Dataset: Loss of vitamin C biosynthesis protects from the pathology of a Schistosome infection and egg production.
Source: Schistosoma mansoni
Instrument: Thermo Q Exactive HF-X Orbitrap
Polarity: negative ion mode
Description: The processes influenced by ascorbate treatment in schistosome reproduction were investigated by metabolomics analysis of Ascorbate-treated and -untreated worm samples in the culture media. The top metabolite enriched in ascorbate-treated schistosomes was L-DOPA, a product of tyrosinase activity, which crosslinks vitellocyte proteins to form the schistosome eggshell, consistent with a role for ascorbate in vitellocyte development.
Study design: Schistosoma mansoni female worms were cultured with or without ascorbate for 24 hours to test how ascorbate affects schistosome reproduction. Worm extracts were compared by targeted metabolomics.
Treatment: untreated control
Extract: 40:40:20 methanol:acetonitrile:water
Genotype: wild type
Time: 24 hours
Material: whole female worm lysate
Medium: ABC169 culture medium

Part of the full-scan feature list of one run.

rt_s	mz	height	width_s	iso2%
125	87.045	6.1e6	12	-
127	94.981	1.9e7	9	-
128	116.934	2.7e7	5	-
128	141.017	8.1e6	9	-
129	135.945	7.6e6	9	-
130	114.936	9.4e7	11	-
130	101.061	8.6e6	8	-
135	116.934	4.2e7	9	-
135	123.902	1.8e7	7	-
135	125.900	5.7e6	42	-
135	149.905	4.7e6	5	-
135	298.943	4.5e6	5	-
135	158.871	3.8e6	5	-
136	94.981	2.2e7	5	-
136	141.017	6.8e6	6	-
140	135.045	5.4e7	9	-
140	101.061	9.7e6	9	-
141	114.936	1.1e8	12	-
141	94.981	1.6e7	8	-
141	311.169	7.9e6	33	-
141	325.184	7.6e6	33	-
141	135.945	7.6e6	14	-
141	339.200	5.1e6	54	-
141	121.031	4.5e6	44	-
142	123.902	1.1e7	6	-
147	173.949	8.3e6	11	-
147	141.017	8.1e6	20	-
148	173.008	4.8e6	48	-
153	87.045	8.7e6	15	-
154	114.936	1.2e8	14	44
154	123.902	1.1e7	9	-
154	173.949	9.8e6	11	51
154	206.960	5.5e6	24	46
155	244.029	9.5e6	12	-
155	94.981	8.6e6	8	-
155	127.040	8.1e6	23	-
156	129.092	1.3e7	15	-
156	147.946	7.2e6	45	-
156	141.017	6.8e6	5	-
157	114.936	1.2e8	8	-
